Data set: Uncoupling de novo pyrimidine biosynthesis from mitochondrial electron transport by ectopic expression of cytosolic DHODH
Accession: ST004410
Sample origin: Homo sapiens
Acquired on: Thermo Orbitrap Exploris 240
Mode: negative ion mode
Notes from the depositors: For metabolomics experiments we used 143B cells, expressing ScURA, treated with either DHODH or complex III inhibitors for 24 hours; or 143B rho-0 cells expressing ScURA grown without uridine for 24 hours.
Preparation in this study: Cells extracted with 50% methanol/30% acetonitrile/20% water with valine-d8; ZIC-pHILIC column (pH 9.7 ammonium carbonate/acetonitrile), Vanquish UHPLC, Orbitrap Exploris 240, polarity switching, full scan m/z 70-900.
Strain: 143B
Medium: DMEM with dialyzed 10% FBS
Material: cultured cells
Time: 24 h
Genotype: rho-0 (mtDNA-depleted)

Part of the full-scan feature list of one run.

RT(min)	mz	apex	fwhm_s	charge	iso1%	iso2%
0.37	312.011	3.2e5	21	-	-	-
0.40	73.030	6.4e5	33	-	-	-
0.40	325.184	2.1e5	9	-	-	-
0.42	157.087	1.7e5	9	-	-	-
0.43	114.019	1.5e5	8	-	-	-
0.43	71.014	1.3e5	6	-	-	-
0.46	377.982	2.0e5	12	-	-	-
0.48	237.134	1.2e5	5	-	-	-
0.50	167.058	2.0e5	11	-	-	-
0.51	226.864	4.4e5	10	-	-	-
0.53	146.966	3.8e5	7	-	-	-
0.54	250.037	1.6e5	11	-	-	-
0.56	226.862	5.2e5	27	-	-	-
0.58	170.997	1.5e5	6	-	-	-
0.59	185.118	1.9e5	17	-	-	-
0.61	84.009	2.9e5	29	-	-	-
0.61	143.108	2.4e5	16	-	-	-
0.62	224.166	1.7e5	26	-	-	-
0.64	60.996	1.2e6	4	-	-	-
0.64	60.987	6.5e5	5	-	-	-
0.69	115.040	3.2e5	9	-	-	-
0.73	61.005	2.8e5	18	-	-	-
0.73	143.071	1.9e5	25	-	-	-
0.75	87.009	2.2e5	43	-	-	-
0.75	257.239	1.8e5	7	-	-	-
0.77	80.012	1.7e5	16	-	-	-
0.78	206.047	3.7e5	31	-	-	-
0.78	237.134	1.5e5	12	-	-	-
0.80	80.965	4.5e5	26	-	-	-
0.80	157.087	1.6e5	10	-	-	-
0.81	60.986	5.6e5	11	-	-	-
0.83	199.000	1.9e5	13	-	-	-
0.85	85.029	2.9e5	28	-	-	-
0.85	290.029	2.4e5	13	-	-	-
0.89	188.939	2.3e5	22	-	-	-
0.97	167.058	1.5e5	5	-	-	-
0.99	115.076	2.0e5	19	-	-	-
1.00	143.108	1.7e5	7	-	-	-
1.02	184.961	2.5e5	15	-	-	-
1.02	185.118	1.9e5	9	-	-	-
1.02	89.043	1.4e5	6	-	-	-
1.04	237.134	1.7e5	8	-	-	-
1.05	793.503	3.3e5	4	-	-	-
1.07	760.513	1.3e6	6	1	31	-
1.07	819.519	1.0e6	6	1	47	-
1.07	861.550	1.0e6	5	1	44	-
1.07	836.544	9.8e5	5	1	58	-
1.07	786.529	9.5e5	8	1	49	45
1.07	788.545	8.6e5	7	1	38	-
1.07	833.518	7.6e5	4	-	-	-
1.07	810.529	7.6e5	6	1	56	-
1.07	857.519	6.2e5	7	1	66	-
1.07	773.534	5.9e5	6	1	50	-
1.07	812.544	4.5e5	10	-	-	-
1.07	462.257	3.9e5	5	-	-	-
1.07	489.277	3.9e5	5	-	-	-
1.07	745.502	3.8e5	6	-	-	-
1.07	859.533	3.7e5	6	1	71	-
1.07	808.512	3.3e5	5	-	-	-
1.07	732.482	3.2e5	6	-	-	-
1.07	465.304	3.2e5	4	-	-	-
1.07	392.760	3.1e5	9	-	-	-
1.07	775.549	3.0e5	7	-	-	-
1.07	791.544	2.4e5	4	-	-	-
1.07	832.513	2.0e5	5	-	-	-
1.07	417.768	1.9e5	4	-	-	-
1.08	766.540	1.2e6	20	1	50	15
1.08	485.282	1.0e6	5	1	30	-
1.08	441.203	1.0e6	9	1	45	-
1.08	750.545	6.2e5	22	1	65	61
1.08	549.416	5.3e5	7	-	-	-
1.08	865.502	5.3e5	6	1	50	-
1.08	714.508	4.6e5	12	-	-	-
1.08	738.509	4.0e5	10	1	50	-
1.08	673.481	4.0e5	4	-	-	-
1.08	365.342	3.4e5	9	-	-	-
1.08	531.405	3.0e5	6	-	-	-
1.10	778.560	7.3e5	17	-	-	-
1.10	387.156	7.1e5	9	-	-	-
1.10	535.283	6.0e5	7	-	-	-
1.10	870.586	5.6e5	16	1	59	-
1.10	758.498	4.1e5	6	-	-	-
1.10	312.291	3.7e5	11	-	-	-
1.10	284.260	3.6e5	8	-	-	-
1.10	804.576	3.6e5	21	-	-	-
1.10	720.496	3.3e5	9	-	-	-
1.10	485.068	3.2e5	9	-	-	-
1.10	816.539	3.1e5	13	-	-	-
1.10	599.359	3.1e5	9	-	-	-
1.10	87.045	3.1e5	33	-	-	-
1.10	313.079	2.4e5	7	-	-	-
1.10	341.269	2.2e5	6	-	-	-
1.10	671.465	1.7e5	6	-	-	-
1.10	385.140	1.6e5	5	-	-	-
1.11	844.571	1.0e6	16	1	60	-
1.11	868.571	1.0e6	13	1	57	-
1.11	763.561	1.0e6	26	1	42	-
1.11	842.555	8.9e5	21	1	57	-
1.11	746.513	7.4e5	14	-	-	-
1.11	866.555	5.2e5	15	1	52	-
1.11	828.576	4.4e5	11	-	-	-
1.11	790.522	4.3e5	16	-	-	-
1.11	764.506	4.1e5	12	-	-	-
1.11	337.205	3.1e5	4	-	-	-
1.11	840.539	2.5e5	8	-	-	-
1.11	91.175	2.3e5	20	-	-	-
1.13	806.556	7.6e5	16	-	-	-
1.13	473.399	4.4e5	11	1	35	-
1.13	396.217	3.8e5	17	-	-	-
1.13	807.595	3.8e5	24	-	-	-
1.13	854.591	3.4e5	15	-	-	-
1.13	381.231	2.1e5	20	-	-	-
1.13	199.000	1.8e5	14	-	-	-
1.13	433.295	1.4e5	6	-	-	-
1.14	742.539	8.5e5	25	1	42	-
1.14	790.541	5.1e5	15	-	-	-
1.14	833.573	3.3e5	9	-	-	-
1.14	645.450	2.8e5	20	-	-	-
1.14	778.524	2.7e5	13	-	-	-
1.14	740.523	2.6e5	6	-	-	-
1.14	88.061	1.8e5	15	-	-	-
1.14	63.808	1.7e5	4	-	-	-
1.14	393.768	1.5e5	9	-	-	-
1.16	421.226	5.6e5	9	-	-	-
1.16	789.527	2.1e5	10	-	-	-
1.16	341.195	1.8e5	6	-	-	-
1.16	143.108	1.5e5	4	-	-	-
1.18	340.203	7.7e5	19	-	-	-
1.18	309.174	5.3e5	6	-	-	-
1.18	298.156	5.1e5	15	-	-	-
1.18	829.579	4.0e5	17	-	-	-
1.18	779.563	3.9e5	20	-	-	-
1.18	311.296	3.1e5	11	-	-	-
1.18	852.576	2.4e5	8	-	-	-
1.18	753.547	2.2e5	8	-	-	-
1.18	763.512	1.9e5	8	-	-	-
1.18	896.601	1.8e5	6	-	-	-
1.18	735.529	1.7e5	6	-	-	-
1.19	257.240	9.7e5	18	-	-	-
1.19	806.592	8.5e5	22	-	-	-
1.19	269.249	7.0e5	20	-	-	-
1.19	807.558	3.7e5	16	-	-	-
1.19	832.570	3.7e5	18	-	-	-
1.19	795.557	2.8e5	9	-	-	-
1.19	87.009	1.9e5	32	-	-	-
1.19	267.233	1.4e5	9	-	-	-
1.21	255.241	4.9e5	9	-	-	-
1.21	117.019	2.7e5	19	-	-	-
1.21	791.544	2.5e5	6	-	-	-
1.21	311.163	1.9e5	13	-	-	-
1.21	872.600	1.9e5	8	-	-	-
1.22	250.145	1.1e6	14	1	22	-
1.22	297.244	7.7e5	11	-	-	-
1.22	305.216	6.9e5	18	-	-	-
1.22	278.188	3.9e5	12	-	-	-
1.22	716.523	3.6e5	21	1	48	-
1.22	738.491	3.0e5	15	-	-	-
1.22	397.226	2.9e5	11	-	-	-
1.22	311.175	2.3e5	10	-	-	-
1.22	388.252	2.0e5	9	-	-	-
1.22	452.309	1.8e5	18	-	-	-
1.24	253.217	7.2e5	20	-	-	-
1.24	285.271	6.3e5	14	-	-	-
1.24	235.170	1.8e5	10	-	-	-
1.24	70.816	1.7e5	15	-	-	-
1.25	326.188	1.2e6	20	-	-	-
1.25	241.217	9.9e5	15	1	24	-
1.25	848.596	4.8e5	22	-	-	-
1.25	277.145	4.7e5	8	-	-	-
1.25	388.155	4.4e5	21	-	-	-
1.25	63.808	2.6e5	13	-	-	-
1.25	270.252	2.4e5	7	-	-	-
1.25	319.231	2.0e5	13	-	-	-
1.27	279.233	8.2e5	16	-	-	-
1.27	209.085	6.3e5	10	-	-	-
1.27	61.000	6.1e5	12	-	-	-
1.27	247.170	3.7e5	8	-	-	-
1.27	213.186	3.2e5	10	-	-	-
1.27	299.259	2.9e5	17	-	-	-
1.27	313.079	2.5e5	9	-	-	-
1.28	251.096	1.0e6	11	-	-	-
1.28	239.129	8.2e5	11	-	-	-
1.28	269.212	7.5e5	26	-	-	-
1.28	279.160	6.3e5	9	-	-	-
1.28	226.862	5.6e5	25	-	-	-
1.28	269.139	5.6e5	13	-	-	-
1.28	255.242	4.8e5	12	-	-	-
1.28	353.200	4.5e5	13	-	-	-
1.28	323.150	3.0e5	11	-	-	-
1.28	231.175	2.7e5	12	-	-	-
1.28	805.579	2.5e5	17	-	-	-
1.28	311.223	1.9e5	14	-	-	-
1.28	255.221	1.8e5	10	-	-	-
1.30	199.170	1.3e6	12	1	20	-
1.30	248.080	6.9e5	12	2	29	-
1.30	275.165	5.5e5	13	-	-	-
1.30	199.090	4.6e5	5	-	-	-
1.30	297.171	3.8e5	7	-	-	-
1.30	271.228	3.8e5	13	-	-	-
1.30	185.155	3.3e5	7	-	-	-
1.30	61.002	3.1e5	24	-	-	-
1.30	184.961	2.7e5	36	-	-	-
1.30	343.321	1.6e5	9	-	-	-
1.30	293.196	1.5e5	11	-	-	-
1.30	93.035	1.4e5	10	-	-	-
1.32	291.160	7.7e5	14	-	-	-
1.32	451.306	7.1e5	20	-	-	-
1.32	265.181	5.2e5	16	-	-	-
1.32	221.155	4.7e5	12	-	-	-
1.32	396.247	4.5e5	19	-	-	-
1.32	597.304	3.9e5	16	-	-	-
1.32	524.299	3.4e5	22	-	-	-
1.32	313.238	2.9e5	7	-	-	-
1.32	195.139	2.7e5	8	-	-	-
1.32	315.254	2.3e5	13	-	-	-
1.32	280.236	1.9e5	7	-	-	-
1.32	206.163	1.6e5	16	-	-	-
1.32	157.087	1.5e5	9	-	-	-
1.32	295.155	1.4e5	8	-	-	-
1.32	365.139	1.4e5	7	-	-	-
1.32	310.239	1.3e5	8	-	-	-
1.33	223.134	2.9e5	19	-	-	-
1.33	223.028	2.9e5	17	-	-	-
1.33	209.155	2.7e5	14	-	-	-
1.33	715.512	2.5e5	20	-	-	-
1.33	205.087	2.4e5	19	-	-	-
1.33	119.050	2.0e5	5	-	-	-
1.33	285.207	1.3e5	9	-	-	-
1.35	171.139	1.1e6	10	-	-	-
1.35	85.030	8.3e5	19	-	-	-
1.35	253.145	5.6e5	9	-	-	-
1.35	307.155	3.7e5	10	-	-	-
1.35	522.283	3.7e5	21	-	-	-
1.35	215.129	2.5e5	10	-	-	-
1.35	241.072	2.3e5	7	-	-	-
1.35	464.314	2.0e5	16	-	-	-
1.36	311.186	9.9e5	11	-	-	-
1.36	233.155	7.3e5	17	1	22	-
1.36	192.083	6.5e5	9	-	-	-
1.36	239.060	6.3e5	15	-	-	-
1.36	315.290	5.9e5	22	-	-	-
1.36	97.030	5.1e5	16	-	-	-
1.36	599.320	4.5e5	15	-	-	-
1.36	236.105	3.9e5	11	-	-	-
1.36	311.150	3.8e5	11	-	-	-
1.36	342.228	2.7e5	15	-	-	-
1.36	253.123	2.5e5	8	-	-	-
1.36	429.155	2.3e5	7	-	-	-
1.36	213.150	2.3e5	13	-	-	-
1.36	235.065	2.2e5	11	-	-	-
1.36	249.149	2.1e5	7	-	-	-
1.36	481.313	1.7e5	12	-	-	-
1.36	362.172	1.6e5	4	-	-	-
1.36	415.212	1.5e5	5	-	-	-
1.36	220.147	1.5e5	10	-	-	-
1.38	205.160	1.0e6	20	-	-	-
1.38	115.040	7.7e5	18	-	-	-
1.38	436.283	4.2e5	13	-	-	-
1.38	199.134	3.5e5	10	-	-	-
1.38	327.180	3.5e5	19	-	-	-
1.38	312.254	3.4e5	13	-	-	-
1.38	338.161	3.2e5	8	-	-	-
1.38	420.242	3.2e5	18	-	-	-
1.38	409.223	2.6e5	12	-	-	-
1.38	224.056	2.0e5	7	-	-	-
1.38	162.982	2.0e5	6	-	-	-
1.38	208.110	1.8e5	10	-	-	-
1.38	423.238	1.8e5	8	-	-	-
1.38	225.150	1.6e5	14	-	-	-
1.38	155.108	1.2e5	18	-	-	-
1.39	393.228	7.3e5	18	-	-	-
1.39	584.357	4.0e5	18	-	-	-
1.39	127.040	3.4e5	6	-	-	-
1.39	619.289	2.6e5	20	-	-	-
1.39	409.236	2.4e5	11	-	-	-
1.39	296.259	2.2e5	20	-	-	-
1.39	194.045	2.0e5	7	-	-	-
1.39	492.345	1.8e5	18	-	-	-
1.39	197.118	1.6e5	8	-	-	-
1.39	396.087	1.2e5	6	-	-	-
1.41	289.102	1.1e6	7	-	-	-
1.41	61.000	5.8e5	8	-	-	-
1.41	478.293	5.1e5	13	-	-	-
1.41	193.052	4.5e5	8	-	-	-
1.41	528.273	3.8e5	10	-	-	-
1.41	542.346	3.8e5	14	-	-	-
1.41	452.278	2.9e5	12	-	-	-
1.41	431.220	2.6e5	15	-	-	-
1.41	241.145	2.5e5	10	-	-	-
1.41	458.239	2.5e5	8	-	-	-
1.41	329.161	2.3e5	7	-	-	-
1.41	175.076	2.3e5	15	-	-	-
1.41	209.085	1.9e5	8	-	-	-
1.41	494.325	1.7e5	11	-	-	-
1.41	373.044	1.6e5	6	-	-	-
1.41	421.142	1.4e5	7	-	-	-
1.41	226.145	1.3e5	6	-	-	-
1.42	266.111	1.1e6	17	1	12	-
1.42	185.075	9.9e5	8	-	-	-
1.42	163.062	9.0e5	16	-	-	-
1.42	221.118	4.2e5	7	-	-	-
1.42	267.197	3.2e5	8	-	-	-
1.42	211.134	3.0e5	16	-	-	-
1.42	235.121	2.4e5	15	-	-	-
1.42	358.223	2.3e5	7	-	-	-
1.42	299.026	2.0e5	37	-	-	-
1.42	251.129	1.9e5	18	-	-	-
1.42	600.323	1.8e5	7	-	-	-
1.42	571.289	1.7e5	7	-	-	-
1.42	201.113	1.7e5	16	-	-	-
1.42	283.269	1.6e5	5	-	-	-
1.42	235.098	1.2e5	10	-	-	-
1.42	164.061	1.1e5	10	-	-	-
1.44	582.341	9.4e5	19	1	32	-
1.44	178.067	6.4e5	4	2	35	-
1.44	143.108	5.7e5	8	-	-	-
1.44	500.278	3.7e5	10	-	-	-
1.44	237.113	3.6e5	12	-	-	-
1.44	212.075	3.0e5	11	-	-	-
1.44	328.249	2.9e5	11	-	-	-
1.44	409.343	1.8e5	6	-	-	-
1.44	239.092	1.7e5	9	-	-	-
1.44	167.108	1.5e5	9	-	-	-
1.44	735.529	1.4e5	8	-	-	-
1.45	219.103	5.6e5	9	-	-	-
1.45	480.309	5.0e5	20	-	-	-
1.45	185.118	4.4e5	11	-	-	-
1.45	225.080	4.0e5	7	-	-	-
1.45	389.127	2.4e5	8	-	-	-
1.45	153.092	2.3e5	12	-	-	-
1.45	394.231	2.1e5	16	-	-	-
1.45	194.082	1.7e5	9	-	-	-
1.45	197.155	1.5e5	11	-	-	-
1.47	316.213	3.1e5	6	-	-	-
1.47	71.014	2.1e5	30	-	-	-
1.47	225.113	1.8e5	8	-	-	-
1.47	129.092	1.8e5	14	-	-	-
1.47	226.181	1.2e5	7	-	-	-
1.49	209.012	3.6e5	7	-	-	-
1.49	223.098	1.3e5	7	-	-	-
1.52	383.207	4.8e5	7	-	-	-
1.53	183.103	6.0e5	8	-	-	-
1.53	105.038	4.7e5	7	-	-	-
1.53	89.043	4.2e5	11	-	-	-
1.53	187.098	3.9e5	7	-	-	-
1.53	215.092	3.6e5	5	-	-	-
1.53	213.077	2.4e5	7	-	-	-
1.53	211.098	2.3e5	11	-	-	-
1.53	197.082	1.2e5	8	-	-	-
1.53	96.009	1.1e5	10	-	-	-
1.55	190.054	1.2e6	3	-	-	-
1.55	188.093	1.2e6	3	-	-	-
1.55	325.166	1.1e6	4	-	-	-
1.55	309.171	1.1e6	5	-	-	-
1.55	157.087	5.3e5	6	-	-	-
1.55	116.929	4.8e5	6	-	-	-
1.55	131.071	4.7e5	3	-	-	-
1.55	173.118	3.2e5	5	-	-	-
1.55	115.076	2.9e5	9	-	-	-
1.55	227.092	2.9e5	9	-	-	-
1.55	185.082	2.9e5	8	-	-	-
1.55	143.071	2.6e5	29	-	-	-
1.55	155.071	2.4e5	8	-	-	-
1.55	199.061	2.2e5	6	-	-	-
1.55	173.082	1.7e5	9	-	-	-
1.56	220.065	8.1e5	4	-	-	-
1.56	171.066	4.0e5	7	-	-	-
1.56	169.087	3.0e5	7	-	-	-
1.56	187.061	1.9e5	7	-	-	-
1.58	217.119	2.7e5	7	-	-	-
1.58	244.119	2.3e5	7	-	-	-
1.58	102.064	1.9e5	12	-	-	-
1.58	307.112	1.8e5	10	-	-	-
1.61	61.001	3.6e5	5	-	-	-
1.61	101.024	2.9e5	24	-	-	-
1.61	185.155	1.4e5	7	-	-	-
1.63	96.970	5.0e5	21	-	-	-
1.63	353.048	3.1e5	13	-	-	-
1.63	178.903	3.0e5	9	-	-	-
1.63	228.932	1.1e5	7	-	-	-
1.64	183.066	9.0e5	15	-	-	-
1.64	437.214	5.4e5	6	-	-	-
1.64	174.957	4.8e5	17	-	-	-
1.64	121.030	3.2e5	10	-	-	-
1.64	281.099	2.6e5	8	-	-	-
1.64	100.986	2.4e5	33	-	-	-
1.64	74.991	1.1e5	12	-	-	-
1.66	204.124	1.6e5	17	-	-	-
1.69	60.009	2.9e5	35	-	-	-
1.69	170.997	2.3e5	12	-	-	-
1.69	102.056	2.1e5	48	-	-	-
1.69	166.994	1.6e5	11	-	-	-
1.70	764.563	2.6e5	9	-	-	-
1.75	199.134	1.1e5	10	-	-	-
1.75	778.560	1.0e5	9	-	-	-
1.77	87.009	2.2e5	46	-	-	-
1.78	91.022	1.2e6	56	-	-	-
1.78	60.999	4.3e5	7	-	-	-
1.80	60.982	2.1e5	42	-	-	-
1.80	196.939	1.7e5	11	-	-	-
